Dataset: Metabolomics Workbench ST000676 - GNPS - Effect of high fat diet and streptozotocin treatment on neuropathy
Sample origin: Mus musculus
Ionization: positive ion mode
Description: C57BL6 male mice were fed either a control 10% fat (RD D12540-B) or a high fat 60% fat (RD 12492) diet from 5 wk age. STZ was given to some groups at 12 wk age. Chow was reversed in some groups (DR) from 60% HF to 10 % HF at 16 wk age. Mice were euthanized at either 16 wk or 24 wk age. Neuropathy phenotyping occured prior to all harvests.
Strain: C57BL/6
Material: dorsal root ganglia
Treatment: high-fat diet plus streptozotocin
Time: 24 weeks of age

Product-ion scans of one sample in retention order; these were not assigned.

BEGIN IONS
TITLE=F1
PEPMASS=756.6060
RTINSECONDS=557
184.078 1
337.242 13
397.294 2
478.533 6
483.373 1
551.509 1
573.477 2
573.492 1
696.590 23
697.485 2
738.607 2
739.595 1
739.676 2
756.606 100
END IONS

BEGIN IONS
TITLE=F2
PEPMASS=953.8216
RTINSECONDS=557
149.023 6
184.074 16
205.084 6
279.157 30
360.361 6
628.467 12
640.631 96
640.676 5
658.652 8
675.669 45
836.628 6
895.685 6
895.706 22
936.706 100
END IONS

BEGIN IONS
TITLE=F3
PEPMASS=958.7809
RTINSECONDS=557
184.073 6
301.142 7
523.473 2
663.462 2
680.623 27
900.745 100
END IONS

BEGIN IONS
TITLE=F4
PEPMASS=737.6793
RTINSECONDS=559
59.062 23
102.128 58
435.335 26
437.361 34
438.375 23
464.381 32
466.396 23
550.476 23
550.501 40
604.545 43
636.663 60
679.676 26
684.556 33
702.578 100
END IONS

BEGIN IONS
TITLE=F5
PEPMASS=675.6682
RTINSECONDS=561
360.353 17
640.630 100
658.643 3
675.669 12
END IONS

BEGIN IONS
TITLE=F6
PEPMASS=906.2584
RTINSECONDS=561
221.087 3
281.053 3
295.100 1
341.023 5
355.071 9
429.088 14
504.341 2
562.568 2
717.677 2
723.651 2
818.811 11
900.745 7
900.789 2
906.261 100
END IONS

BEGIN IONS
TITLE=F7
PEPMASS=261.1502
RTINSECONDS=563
59.062 26
98.978 100
99.975 23
99.980 51
140.002 92
140.985 14
140.999 54
159.994 29
160.036 29
178.058 46
201.065 65
220.096 34
END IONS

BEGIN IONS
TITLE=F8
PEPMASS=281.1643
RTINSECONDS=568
57.070 1
65.040 1
93.031 1
121.028 3
122.031 4
123.033 3
149.022 57
150.026 80
151.028 100
205.087 3
206.089 8
207.091 15
281.165 20
END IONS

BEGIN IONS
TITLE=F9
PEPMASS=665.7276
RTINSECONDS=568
88.113 11
480.554 5
481.556 9
496.264 5
497.266 10
550.470 8
550.487 5
552.351 5
553.339 9
578.623 100
609.388 12
609.415 7
648.638 5
648.687 7
END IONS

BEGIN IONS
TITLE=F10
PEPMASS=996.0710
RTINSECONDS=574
264.267 6
265.270 2
480.548 13
531.533 1
548.542 2
549.543 4
558.557 1
559.568 2
576.574 4
577.574 6
977.859 100
996.075 9
END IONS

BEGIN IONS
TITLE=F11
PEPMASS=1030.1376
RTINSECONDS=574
264.270 4
480.549 100
481.547 2
594.569 3
594.599 2
610.595 2
611.603 2
612.595 19
613.630 2
640.614 3
994.834 3
1012.880 46
1013.884 2
1030.145 11
END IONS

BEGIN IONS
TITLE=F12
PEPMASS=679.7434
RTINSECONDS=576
88.112 11
592.640 100
679.746 38
END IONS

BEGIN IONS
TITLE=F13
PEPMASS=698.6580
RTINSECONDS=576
285.240 1
313.273 18
341.306 2
425.398 32
453.383 1
453.441 2
578.523 5
592.635 2
600.504 5
600.551 1
663.458 2
663.629 100
681.644 4
698.667 52
END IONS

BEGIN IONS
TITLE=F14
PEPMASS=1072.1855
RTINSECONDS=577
480.551 100
1053.882 3
1054.911 2
1072.186 32
END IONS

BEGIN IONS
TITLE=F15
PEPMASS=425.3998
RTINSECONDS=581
55.057 1
57.073 2
83.086 3
88.111 2
102.126 1
123.116 11
124.121 5
263.246 1
282.323 2
283.319 3
285.337 7
300.326 41
301.330 89
425.401 100
END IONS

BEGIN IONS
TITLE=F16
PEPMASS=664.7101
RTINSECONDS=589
284.290 6
440.206 12
495.265 17
496.274 29
549.491 7
552.332 36
606.654 33
608.395 51
628.599 8
629.537 7
629.663 13
646.612 19
647.669 17
664.709 100
END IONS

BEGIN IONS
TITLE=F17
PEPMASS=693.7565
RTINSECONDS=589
88.111 5
284.292 13
301.142 10
302.141 7
413.264 12
414.269 15
415.277 21
578.525 77
606.659 100
635.709 5
675.684 5
676.500 6
676.568 6
693.752 57
END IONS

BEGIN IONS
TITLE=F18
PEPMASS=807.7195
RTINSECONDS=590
59.061 28
184.071 100
185.071 33
495.440 25
495.587 27
536.471 14
547.446 14
547.468 21
547.508 14
553.489 46
575.514 22
576.509 15
720.710 18
772.485 17
END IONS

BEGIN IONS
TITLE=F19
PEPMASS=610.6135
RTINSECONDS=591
109.104 2
235.240 2
253.248 5
254.289 3
281.284 5
295.299 10
323.335 10
371.383 3
372.397 2
522.569 2
550.554 4
564.638 2
592.608 31
610.620 100
END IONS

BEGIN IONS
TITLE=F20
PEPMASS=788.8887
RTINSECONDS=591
184.072 32
185.078 1
509.582 3
510.593 2
603.535 9
690.637 1
786.092 2
788.894 100
END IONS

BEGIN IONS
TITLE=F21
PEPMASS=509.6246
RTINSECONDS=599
256.300 30
257.303 29
284.331 29
285.334 33
507.964 100
END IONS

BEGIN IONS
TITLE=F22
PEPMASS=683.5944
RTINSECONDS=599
55.019 1
143.017 14
151.151 1
161.026 4
413.316 16
426.417 3
466.384 1
508.556 3
508.576 9
510.585 40
517.521 3
666.447 7
666.474 3
683.600 100
END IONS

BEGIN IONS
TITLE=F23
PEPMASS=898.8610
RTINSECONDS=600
508.582 100
598.493 3
599.502 14
600.509 33
601.512 37
602.523 3
603.525 3
863.743 2
881.752 27
END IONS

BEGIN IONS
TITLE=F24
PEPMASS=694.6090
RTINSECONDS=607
153.091 5
191.178 4
219.136 5
265.252 3
417.333 4
457.371 9
471.375 3
485.404 6
579.536 85
658.662 3
676.659 8
677.593 25
677.692 3
694.614 100
END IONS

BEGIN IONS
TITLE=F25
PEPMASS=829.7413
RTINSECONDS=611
264.273 1
499.439 1
508.587 2
549.489 2
550.596 36
551.507 7
551.595 100
573.489 16
601.502 2
631.593 1
631.633 4
649.636 4
811.681 5
811.717 9
END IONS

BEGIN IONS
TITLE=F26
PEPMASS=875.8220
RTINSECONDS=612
574.492 26
575.497 56
576.505 87
577.511 100
578.515 81
579.526 10
600.508 27
601.512 59
602.517 65
603.528 42
604.530 37
690.650 14
840.747 8
858.756 70
END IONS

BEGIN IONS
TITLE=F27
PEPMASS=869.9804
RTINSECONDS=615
184.075 100
524.477 52
573.509 54
587.492 73
591.654 82
599.507 55
601.518 37
782.599 84
END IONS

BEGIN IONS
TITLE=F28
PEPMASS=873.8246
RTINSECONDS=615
263.237 5
573.490 39
574.493 65
575.504 66
576.507 100
577.521 22
578.523 40
599.506 47
600.509 87
601.522 23
602.524 49
604.539 7
838.739 11
856.750 70
END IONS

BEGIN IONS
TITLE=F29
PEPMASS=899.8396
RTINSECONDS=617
575.504 7
576.507 12
597.488 5
598.492 10
599.504 58
600.507 91
601.519 64
602.522 100
603.536 20
604.538 39
625.519 6
626.523 13
864.756 12
882.764 87
END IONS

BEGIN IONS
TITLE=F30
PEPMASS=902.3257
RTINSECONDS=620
579.529 5
580.532 4
596.869 3
597.869 45
598.869 3
601.520 26
602.524 62
603.529 31
604.537 26
605.538 6
613.895 25
884.761 4
884.795 6
902.326 100
END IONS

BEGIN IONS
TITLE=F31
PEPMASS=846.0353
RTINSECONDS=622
184.075 39
185.076 6
536.615 100
537.611 11
549.474 17
573.468 10
573.491 16
575.489 10
575.519 13
601.502 27
660.601 17
661.611 25
661.628 5
829.717 9
END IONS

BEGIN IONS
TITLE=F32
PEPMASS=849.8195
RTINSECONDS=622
263.237 3
548.475 4
549.489 28
550.492 46
551.504 36
552.507 56
575.504 69
576.507 100
577.520 24
578.523 44
603.536 5
604.540 14
832.751 7
847.060 3
END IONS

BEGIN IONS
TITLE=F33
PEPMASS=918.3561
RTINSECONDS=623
611.910 4
612.888 30
613.893 100
614.901 31
615.899 2
915.423 3
918.355 84
END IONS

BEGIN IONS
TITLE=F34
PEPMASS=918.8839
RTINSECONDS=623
88.113 2
612.887 9
613.893 100
614.897 54
615.899 4
END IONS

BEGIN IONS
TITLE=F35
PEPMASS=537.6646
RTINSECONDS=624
284.331 44
285.334 48
535.907 100
END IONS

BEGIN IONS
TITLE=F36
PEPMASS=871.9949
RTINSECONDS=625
184.073 100
481.505 29
536.597 20
537.622 26
573.466 48
574.486 35
575.500 55
576.490 25
592.677 25
593.634 23
593.676 51
593.699 28
599.524 23
855.773 64
END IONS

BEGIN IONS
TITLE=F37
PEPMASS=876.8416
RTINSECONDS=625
574.491 4
575.503 37
576.507 88
577.511 100
578.522 74
579.525 76
601.520 26
602.523 82
603.526 95
604.538 16
605.541 20
841.755 5
859.768 31
873.991 5
END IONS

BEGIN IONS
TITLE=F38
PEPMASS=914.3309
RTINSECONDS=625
608.861 6
609.867 51
610.873 56
611.879 45
612.885 27
613.892 12
614.891 2
911.409 1
914.327 100
END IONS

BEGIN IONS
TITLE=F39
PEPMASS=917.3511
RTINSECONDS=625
610.879 2
610.933 1
611.880 25
612.884 100
613.891 76
614.896 17
615.891 2
914.413 3
917.346 96
END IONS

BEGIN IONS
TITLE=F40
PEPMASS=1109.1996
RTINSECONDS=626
264.262 2
536.613 57
537.616 56
633.621 1
634.627 3
636.686 2
650.639 1
663.719 1
681.699 8
682.703 4
1090.928 2
1090.960 13
1090.995 19
1109.208 100
END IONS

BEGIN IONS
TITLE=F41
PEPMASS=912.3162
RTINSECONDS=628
591.533 1
606.848 2
607.855 19
608.861 25
609.868 20
610.873 16
611.876 11
612.887 6
613.522 1
613.895 2
909.397 1
912.319 100
END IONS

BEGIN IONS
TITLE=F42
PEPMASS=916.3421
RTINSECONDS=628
610.875 7
611.880 60
612.887 56
613.892 24
614.892 3
913.414 1
916.341 100
END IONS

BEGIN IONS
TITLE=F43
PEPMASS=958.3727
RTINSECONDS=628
59.063 3
88.115 1
102.130 1
184.077 1
922.296 1
955.710 1
958.378 100
END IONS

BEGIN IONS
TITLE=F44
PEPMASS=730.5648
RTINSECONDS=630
339.289 35
340.285 2
340.304 1
341.309 2
390.280 3
392.296 18
462.295 2
462.309 2
536.603 1
537.622 1
589.527 3
589.559 9
713.716 3
730.575 100
END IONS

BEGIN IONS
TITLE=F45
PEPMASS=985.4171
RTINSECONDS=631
88.114 9
102.129 3
184.073 4
185.067 1
577.502 1
602.518 1
603.517 4
703.626 1
897.609 2
898.741 1
919.305 2
925.633 1
982.735 1
985.414 100
END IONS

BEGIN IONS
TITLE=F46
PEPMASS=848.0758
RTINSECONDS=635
339.294 17
548.498 15
550.517 16
574.498 38
575.511 100
576.491 29
576.523 20
577.533 30
662.607 26
662.625 40
760.827 21
760.844 20
830.728 51
830.870 29
END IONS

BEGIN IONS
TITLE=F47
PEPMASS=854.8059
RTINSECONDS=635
551.500 1
552.508 5
553.508 10
554.514 11
555.511 5
576.664 1
577.524 2
578.532 7
578.652 1
579.529 20
580.530 29
581.530 20
837.763 1
854.801 100
END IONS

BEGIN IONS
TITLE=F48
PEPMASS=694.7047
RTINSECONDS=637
263.279 2
281.280 3
282.315 2
319.335 2
323.338 7
337.346 6
379.394 7
579.534 57
606.653 3
634.634 3
634.662 5
676.694 13
677.566 2
694.711 100
END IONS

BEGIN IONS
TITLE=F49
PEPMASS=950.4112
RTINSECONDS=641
605.565 1
611.936 1
612.890 2
613.892 26
614.900 2
644.943 4
645.951 50
646.952 4
947.381 1
950.414 100
END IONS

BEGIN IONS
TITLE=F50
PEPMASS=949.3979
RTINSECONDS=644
88.112 2
564.643 2
603.530 1
611.901 1
612.884 15
613.896 11
614.892 2
643.951 1
644.943 32
645.951 18
881.760 2
891.799 2
933.780 3
949.403 100
END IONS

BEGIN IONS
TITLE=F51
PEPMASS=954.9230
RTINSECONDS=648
287.239 2
564.647 100
603.535 3
605.551 6
607.568 4
625.525 3
627.535 5
631.563 2
633.582 17
653.550 11
655.568 6
681.580 2
872.793 2
937.821 10
END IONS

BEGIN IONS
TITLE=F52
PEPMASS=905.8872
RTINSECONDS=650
265.252 2
576.508 3
577.518 4
578.521 7
603.535 54
604.538 85
605.549 66
606.553 100
607.567 8
608.569 16
631.567 4
632.570 10
888.810 8
902.951 2
END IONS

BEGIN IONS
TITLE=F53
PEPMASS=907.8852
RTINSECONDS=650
59.063 51
579.525 4
603.538 10
604.537 40
605.542 80
606.548 100
607.557 95
608.562 80
609.567 7
610.579 7
633.572 7
634.574 8
890.810 4
END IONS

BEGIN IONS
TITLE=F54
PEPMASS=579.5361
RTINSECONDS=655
253.252 2
301.140 42
577.688 1
577.823 1
579.535 100
END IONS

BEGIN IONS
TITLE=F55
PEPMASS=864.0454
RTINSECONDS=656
562.527 5
563.536 57
564.544 100
565.552 6
566.559 15
576.514 4
577.518 9
578.522 19
589.556 37
590.558 85
592.579 8
603.533 4
604.540 9
846.800 28
END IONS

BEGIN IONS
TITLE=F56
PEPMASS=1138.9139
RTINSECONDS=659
339.288 1
414.269 1
459.250 4
502.288 49
503.296 1
752.562 32
912.802 1
937.828 1
1138.913 100
END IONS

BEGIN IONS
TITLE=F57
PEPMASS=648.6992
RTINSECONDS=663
264.268 2
340.396 1
571.291 1
590.775 1
592.678 15
593.937 3
594.085 3
594.282 3
594.463 2
594.642 4
594.851 1
630.620 2
631.435 2
648.704 100
END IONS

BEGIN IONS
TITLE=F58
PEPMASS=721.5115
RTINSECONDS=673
59.062 12
184.072 6
369.364 7
370.361 8
397.278 16
423.443 7
451.220 14
580.509 5
580.540 19
606.554 100
704.524 5
704.750 9
704.798 6
719.186 9
END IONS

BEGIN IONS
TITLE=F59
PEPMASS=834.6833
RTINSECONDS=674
184.075 1
505.491 1
561.557 1
563.510 1
563.575 1
575.578 1
575.596 1
649.521 1
649.607 1
747.495 8
774.547 1
798.411 1
817.845 2
834.677 100
END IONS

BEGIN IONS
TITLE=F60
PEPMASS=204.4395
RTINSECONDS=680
67.937 7
95.089 11
102.971 6
103.953 9
105.069 11
110.954 6
123.079 8
127.957 66
149.024 6
151.073 10
169.085 38
169.966 100
186.995 66
187.098 27
END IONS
